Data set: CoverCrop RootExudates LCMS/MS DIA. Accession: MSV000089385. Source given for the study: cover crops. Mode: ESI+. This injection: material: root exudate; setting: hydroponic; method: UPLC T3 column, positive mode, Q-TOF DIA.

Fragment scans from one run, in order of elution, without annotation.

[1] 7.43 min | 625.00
m/z,abundance
149.024,130
189.056,76
207.066,153
222.129,74
265.108,141
355.082,105
435.236,76
505.335,87
511.158,1000
512.162,248

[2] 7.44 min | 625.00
m/z,abundance
149.023,155
207.066,191
265.108,151
355.081,98
413.179,95
429.189,153
435.235,115
505.335,105
511.157,1000
512.161,242

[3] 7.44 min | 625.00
m/z,abundance
149.024,194
207.066,230
265.108,168
413.178,127
429.189,244
435.236,133
505.335,122
511.158,1000
512.161,257
562.420,171

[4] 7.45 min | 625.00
m/z,abundance
149.024,212
207.066,234
222.128,127
252.176,200
265.108,174
429.189,235
505.336,116
511.158,1000
512.162,244
562.420,344

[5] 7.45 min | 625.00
m/z,abundance
149.024,210
207.066,235
222.128,170
252.175,273
265.108,196
429.189,156
511.158,1000
512.161,258
562.419,384
563.423,119

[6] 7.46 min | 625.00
m/z,abundance
149.024,185
207.066,208
222.128,191
252.175,259
265.108,185
355.082,105
511.158,1000
512.162,248
562.420,287
617.185,94

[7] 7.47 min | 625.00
m/z,abundance
149.024,184
207.066,211
222.128,226
252.175,239
265.107,185
355.081,104
511.157,1000
512.161,247
562.419,182
617.184,90

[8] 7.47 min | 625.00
m/z,abundance
149.024,186
207.066,217
222.129,300
252.175,239
265.108,220
331.188,117
355.081,119
511.158,1000
512.161,257
562.420,111

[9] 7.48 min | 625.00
m/z,abundance
149.024,216
207.066,245
222.128,340
252.175,220
265.107,250
331.189,153
399.198,180
511.158,1000
512.162,234
617.185,130

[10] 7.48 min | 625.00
m/z,abundance
149.024,287
201.047,214
207.066,343
222.129,482
252.175,288
265.107,345
279.094,220
399.199,470
511.158,1000
512.162,223

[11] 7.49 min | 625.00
m/z,abundance
149.023,341
201.047,299
207.066,467
222.128,516
252.175,390
256.206,368
265.107,425
327.142,397
399.199,1000
511.158,742

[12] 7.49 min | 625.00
m/z,abundance
207.065,323
222.128,262
228.085,266
252.175,332
256.206,259
265.108,325
295.275,304
327.142,368
399.200,1000
511.158,249

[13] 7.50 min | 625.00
m/z,abundance
201.047,275
207.066,381
228.085,419
252.175,447
256.207,283
265.107,371
279.094,303
295.275,473
327.142,409
399.200,1000

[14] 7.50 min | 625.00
m/z,abundance
84.960,381
201.047,367
207.065,476
228.085,603
252.175,622
265.107,474
279.094,385
295.275,517
327.141,420
399.199,1000

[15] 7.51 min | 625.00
m/z,abundance
84.960,566
98.985,531
149.024,540
201.048,558
207.066,754
228.085,1000
252.175,876
265.108,724
268.207,546
399.199,947

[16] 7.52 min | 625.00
m/z,abundance
84.960,769
201.047,754
207.065,959
228.085,1000
252.175,999
265.107,850
268.206,771
279.094,855
429.189,876
503.318,759

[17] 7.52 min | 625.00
m/z,abundance
84.960,542
201.047,457
207.066,585
252.174,444
265.108,459
268.207,557
279.094,454
357.168,537
429.188,1000
503.319,483

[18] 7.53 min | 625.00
m/z,abundance
84.960,341
201.047,372
207.065,375
265.108,357
268.207,323
279.093,354
357.167,419
429.189,1000
479.261,478
503.319,331

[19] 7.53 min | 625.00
m/z,abundance
84.960,357
207.066,374
256.207,338
265.107,327
279.094,352
357.170,440
397.185,360
429.189,1000
479.261,665
503.320,334

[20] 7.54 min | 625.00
m/z,abundance
84.960,456
201.047,446
207.066,510
256.207,438
279.095,492
357.169,453
397.185,458
429.189,1000
437.160,441
479.262,843

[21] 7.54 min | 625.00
m/z,abundance
84.960,800
201.047,700
207.066,732
256.207,576
265.109,722
279.094,757
429.189,1000
437.157,742
479.260,924
503.319,578

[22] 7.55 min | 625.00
m/z,abundance
84.960,876
149.024,674
201.047,800
207.066,1000
265.108,754
279.095,903
300.270,791
399.198,734
437.158,905
503.319,659

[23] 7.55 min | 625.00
m/z,abundance
84.960,791
149.024,688
201.048,776
207.066,809
265.108,788
268.264,1000
279.094,742
300.269,788
399.199,997
437.158,906

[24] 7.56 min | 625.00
m/z,abundance
84.960,570
149.023,470
201.047,481
207.065,586
265.107,462
268.264,682
279.094,541
399.199,1000
437.158,600
465.282,548

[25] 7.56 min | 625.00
m/z,abundance
84.960,326
149.024,339
201.047,309
207.066,411
265.108,357
268.264,369
279.094,362
399.200,1000
437.158,368
465.281,408

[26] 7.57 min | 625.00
m/z,abundance
84.960,263
201.047,255
207.065,321
236.143,329
265.107,298
279.093,245
333.105,265
339.122,414
399.199,1000
465.281,294

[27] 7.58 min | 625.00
m/z,abundance
149.024,236
201.047,233
207.066,289
236.144,457
265.107,265
279.095,258
333.104,418
339.122,579
399.199,1000
609.159,242

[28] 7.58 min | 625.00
m/z,abundance
84.960,287
201.046,337
207.066,383
236.144,736
265.107,347
279.095,308
300.269,294
333.104,584
339.122,848
399.199,1000

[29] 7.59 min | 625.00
m/z,abundance
201.047,330
207.066,380
236.144,1000
265.108,359
279.094,318
300.269,327
333.104,573
339.121,832
399.199,690
609.158,315

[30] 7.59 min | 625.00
m/z,abundance
84.960,283
207.066,332
236.144,1000
256.206,290
265.108,351
300.269,326
333.104,397
339.122,601
399.199,301
409.183,297

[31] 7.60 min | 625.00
m/z,abundance
201.047,291
207.066,361
236.144,1000
256.206,414
265.108,303
279.094,286
333.104,307
339.122,461
409.183,374
437.159,293

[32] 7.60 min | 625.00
m/z,abundance
84.960,366
207.066,421
236.144,1000
256.207,674
265.108,417
268.206,392
279.094,364
312.269,337
409.183,625
437.160,334

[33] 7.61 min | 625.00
m/z,abundance
84.960,526
201.047,510
207.066,595
236.144,1000
256.206,986
265.108,545
268.206,579
279.094,474
312.268,580
409.184,892

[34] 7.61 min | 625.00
m/z,abundance
84.960,605
207.066,668
236.144,639
256.206,995
265.108,566
268.207,695
312.269,606
397.184,762
409.184,1000
523.287,619

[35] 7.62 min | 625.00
m/z,abundance
84.960,482
207.065,496
256.206,720
265.108,495
268.207,586
279.094,518
312.268,561
397.184,1000
409.184,719
523.287,539

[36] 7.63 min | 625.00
m/z,abundance
84.960,337
207.066,334
256.206,437
265.108,402
279.094,359
351.205,478
397.183,1000
409.184,420
437.159,346
523.289,386

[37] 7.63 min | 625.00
m/z,abundance
84.960,305
201.047,298
207.066,326
254.190,323
256.207,321
265.108,363
279.094,324
351.205,519
397.185,1000
437.158,286

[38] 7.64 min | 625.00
m/z,abundance
84.960,388
201.047,394
207.066,384
254.191,446
265.107,389
266.191,469
279.094,369
300.269,335
351.206,586
397.184,1000

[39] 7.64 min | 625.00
m/z,abundance
84.960,470
207.065,482
254.191,563
265.108,466
266.192,803
279.095,460
351.205,531
397.185,1000
509.308,446
611.304,463

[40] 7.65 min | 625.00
m/z,abundance
84.960,490
207.066,541
254.191,485
265.108,492
266.190,967
279.094,458
357.203,478
397.184,1000
509.308,691
611.302,448

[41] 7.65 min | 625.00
m/z,abundance
201.047,395
207.065,482
266.191,1000
268.206,441
279.095,408
300.269,425
304.190,513
397.185,864
453.189,475
509.309,528

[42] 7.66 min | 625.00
m/z,abundance
207.066,562
229.051,417
266.191,931
268.207,656
300.269,521
304.190,542
397.184,1000
425.179,480
453.189,719
509.309,462

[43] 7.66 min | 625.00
m/z,abundance
207.066,546
222.129,424
229.051,404
266.191,738
268.207,812
300.269,440
397.184,1000
413.124,485
425.179,744
453.189,759

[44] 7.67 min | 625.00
m/z,abundance
207.066,490
222.129,415
229.050,411
266.191,540
268.207,794
300.270,355
397.184,1000
413.124,460
425.179,951
453.190,602

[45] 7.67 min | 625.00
m/z,abundance
207.066,452
222.128,389
229.049,365
266.191,382
268.207,792
300.269,334
397.184,915
399.199,550
413.124,463
425.179,1000

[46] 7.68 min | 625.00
m/z,abundance
149.024,328
207.065,390
222.128,390
229.052,421
266.191,314
268.206,708
397.184,997
399.199,1000
413.124,404
425.179,934

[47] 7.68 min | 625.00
m/z,abundance
207.066,206
222.128,208
229.050,166
268.207,352
329.137,198
397.184,542
399.199,1000
400.203,188
413.124,188
425.178,365

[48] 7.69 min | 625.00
m/z,abundance
207.066,129
222.128,124
268.206,199
329.137,438
397.184,309
399.199,1000
400.203,188
413.124,115
425.179,134
567.314,126

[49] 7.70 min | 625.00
m/z,abundance
105.034,148
222.128,79
268.207,120
329.137,714
330.140,127
358.236,96
397.184,161
399.200,1000
400.203,176
409.185,83

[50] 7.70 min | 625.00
m/z,abundance
105.034,204
222.129,67
268.206,71
329.137,1000
330.140,185
343.137,67
358.235,74
397.184,83
399.199,918
400.203,169

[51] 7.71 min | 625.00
m/z,abundance
77.039,58
105.034,226
141.070,54
329.137,1000
330.140,198
343.137,60
376.261,61
398.242,187
399.200,739
400.204,135

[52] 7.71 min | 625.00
m/z,abundance
77.039,65
105.034,261
141.071,66
329.137,1000
330.140,223
376.260,151
398.242,471
399.200,634
399.247,87
400.203,118

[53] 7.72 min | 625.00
m/z,abundance
77.039,72
105.034,282
141.070,72
329.137,1000
330.140,227
376.260,321
398.242,978
399.199,612
399.246,183
400.204,114

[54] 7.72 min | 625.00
m/z,abundance
105.034,179
329.137,636
330.140,143
376.260,340
377.264,77
398.242,1000
399.200,487
399.223,54
399.246,201
400.204,91

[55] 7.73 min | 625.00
m/z,abundance
105.034,130
302.187,49
329.137,477
330.140,99
376.260,386
377.263,90
398.242,1000
399.199,418
399.245,173
400.203,69

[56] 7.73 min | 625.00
m/z,abundance
105.034,89
329.137,323
330.140,62
343.137,46
376.260,335
377.263,75
398.241,1000
399.199,566
399.244,196
400.203,103

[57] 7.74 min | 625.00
m/z,abundance
105.034,64
139.003,50
329.137,233
343.137,65
376.260,286
377.263,62
398.242,1000
399.200,985
399.245,197
400.201,148

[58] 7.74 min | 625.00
m/z,abundance
139.003,43
297.132,34
329.137,99
343.137,55
376.260,136
377.263,31
398.242,403
399.199,1000
399.246,102
400.203,181

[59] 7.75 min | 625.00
m/z,abundance
139.003,35
329.137,45
343.137,46
376.260,63
398.242,186
399.200,1000
399.246,48
400.203,160
401.205,30

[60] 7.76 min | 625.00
m/z,abundance
139.003,43
219.175,39
302.305,51
327.142,172
343.137,53
398.242,35
399.200,1000
399.402,46
400.203,234
401.206,35
